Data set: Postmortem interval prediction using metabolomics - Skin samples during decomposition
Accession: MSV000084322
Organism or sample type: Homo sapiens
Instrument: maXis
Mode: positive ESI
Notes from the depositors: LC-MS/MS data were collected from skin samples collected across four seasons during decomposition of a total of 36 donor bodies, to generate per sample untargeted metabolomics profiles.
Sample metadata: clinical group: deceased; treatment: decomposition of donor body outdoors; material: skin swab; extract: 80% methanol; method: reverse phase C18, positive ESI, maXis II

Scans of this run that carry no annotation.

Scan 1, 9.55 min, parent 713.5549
Product m/z = 713.5529 117.0894 175.1323 233.1715 447.3055 711.5430 621.4106 117.0680 255.1642 159.1304
Relative intensity = 100 12 12 8 7 6 6 5 5 5

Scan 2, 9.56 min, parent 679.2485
Product m/z = 365.1327 337.0998 366.1362 338.1112 677.5322 283.2596 676.6210 677.4919 367.1351 676.5427
Relative intensity = 100 45 27 17 16 14 11 9 5 4

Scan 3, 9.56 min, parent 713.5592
Product m/z = 713.5555 175.1332 157.1159 117.0914 215.1559 679.4168 711.5796 389.2341 465.3473 621.4147
Relative intensity = 100 11 11 10 9 9 7 6 6 6

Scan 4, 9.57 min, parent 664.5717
Product m/z = 227.2025 664.5647 227.1541 228.2003 265.2192 105.0209 390.3262 279.1173 266.7297 179.1124
Relative intensity = 100 60 23 14 12 11 11 10 10 10

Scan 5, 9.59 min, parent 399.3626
Product m/z = 109.0658 97.0692 231.1673 171.1218 397.3786 163.1118 381.3262 284.2481 185.1225 204.1899
Relative intensity = 100 77 58 52 51 45 43 40 39 39

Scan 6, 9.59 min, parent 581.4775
Product m/z = 581.4764 281.2305 261.2140 235.2328 263.2110 133.0926 164.1476 141.1155 579.4263 151.1100
Relative intensity = 100 17 13 12 11 11 11 10 10 8

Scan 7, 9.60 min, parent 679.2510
Product m/z = 365.1331 337.1058 366.1466 677.5295 338.1069 283.2414 367.1383 283.2643 366.1038 240.1940
Relative intensity = 100 44 20 17 14 10 10 9 8 5

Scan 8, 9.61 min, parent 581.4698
Product m/z = 581.4730 411.3633 411.3175 412.3446 579.4709 105.0757 189.1042 201.1346 414.3819 395.3673
Relative intensity = 100 31 14 14 14 13 13 10 10 9

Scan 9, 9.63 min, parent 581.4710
Product m/z = 581.4757 262.2549 411.3416 411.3760 563.5215 85.1060 299.2489 411.3020 562.5211 395.2549
Relative intensity = 100 22 13 10 9 8 8 8 7 7

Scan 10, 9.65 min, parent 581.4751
Product m/z = 581.4734 262.2513 263.2517 562.5032 562.5362 250.2534 564.5242 281.2560 563.5273 251.2534
Relative intensity = 100 51 18 17 16 14 13 13 11 9

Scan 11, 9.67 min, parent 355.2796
Product m/z = 355.2767 310.2859
Relative intensity = 100 14

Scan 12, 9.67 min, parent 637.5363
Product m/z = 637.5288 635.5264 635.5034 262.2590 325.1798 195.1380 180.1864 599.2470 337.0882 284.2349
Relative intensity = 100 21 20 16 15 14 10 10 9 9

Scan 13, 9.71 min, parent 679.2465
Product m/z = 365.1379 337.1042 366.1443 338.0988 283.2638 676.5889 284.2655 243.0699 676.4576 475.3170
Relative intensity = 100 62 17 16 16 13 9 7 6 6

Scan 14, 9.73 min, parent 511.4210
Product m/z = 511.4182 100.0267 491.4317 411.3609 276.2220 227.1437 227.1068 509.4450 442.8018 329.1800
Relative intensity = 100 24 19 19 18 18 16 15 13 5

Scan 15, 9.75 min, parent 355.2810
Product m/z = 355.2849 93.0681 353.2050 222.0596 336.2903
Relative intensity = 100 20 16 13 10

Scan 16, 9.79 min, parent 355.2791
Product m/z = 355.2785 329.1616 291.2128 353.2191 352.8884 337.1790
Relative intensity = 100 15 15 12 6 3

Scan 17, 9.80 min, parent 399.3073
Product m/z = 337.0948 343.2332 177.1358 299.1572 373.2125 338.0598 340.1273 397.3652
Relative intensity = 100 82 74 72 61 59 51 37

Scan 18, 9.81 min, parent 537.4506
Product m/z = 537.4484 489.8153 534.4296 535.3269 180.9932 298.8889 332.2006 274.7986 164.1525 281.2982
Relative intensity = 100 8 2 2 2 2 2 2 2 2

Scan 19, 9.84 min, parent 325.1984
Product m/z = 325.2003 307.1789 323.3075 269.1159 323.1459 192.8645
Relative intensity = 100 17 15 12 11 9

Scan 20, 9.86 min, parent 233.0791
Product m/z = 190.9005
Relative intensity = 100

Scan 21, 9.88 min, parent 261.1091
Product m/z = 261.1064 259.1081 106.9790
Relative intensity = 100 5 2

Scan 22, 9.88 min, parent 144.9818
Product m/z = 121.9676 144.9812 123.9671 131.9368 122.8801
Relative intensity = 100 78 36 19 10

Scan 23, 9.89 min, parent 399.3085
Product m/z = 340.9270 338.1140 147.1117 329.2047 337.0743 379.3032 215.1664
Relative intensity = 100 91 77 62 59 54 47

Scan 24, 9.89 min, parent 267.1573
Product m/z = 267.1584 265.2402
Relative intensity = 100 10

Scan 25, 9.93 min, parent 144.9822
Product m/z = 121.9669 144.9811 103.9564 121.9403 123.9708 123.9411 131.9513
Relative intensity = 100 58 22 8 8 6 3

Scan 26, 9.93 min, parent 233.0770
Product m/z = 233.0771 190.9008
Relative intensity = 100 6

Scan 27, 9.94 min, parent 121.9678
Product m/z = 121.9659 103.9326 103.9549
Relative intensity = 100 12 12

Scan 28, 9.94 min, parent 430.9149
Product m/z = 226.9486 365.1169 294.9470 429.3109 158.9617 362.9237 365.0885 90.9675 227.9575 255.9833
Relative intensity = 100 12 12 10 7 7 7 6 6 5

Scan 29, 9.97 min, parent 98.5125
Product m/z = 87.0010 88.0093 81.9404
Relative intensity = 100 79 45

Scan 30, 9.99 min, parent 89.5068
Product m/z = 87.0046 77.9990 79.0191 88.0058
Relative intensity = 100 14 8 5

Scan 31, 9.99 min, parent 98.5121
Product m/z = 87.0036 88.9895 92.9461 74.9242 87.0839
Relative intensity = 100 27 16 15 15
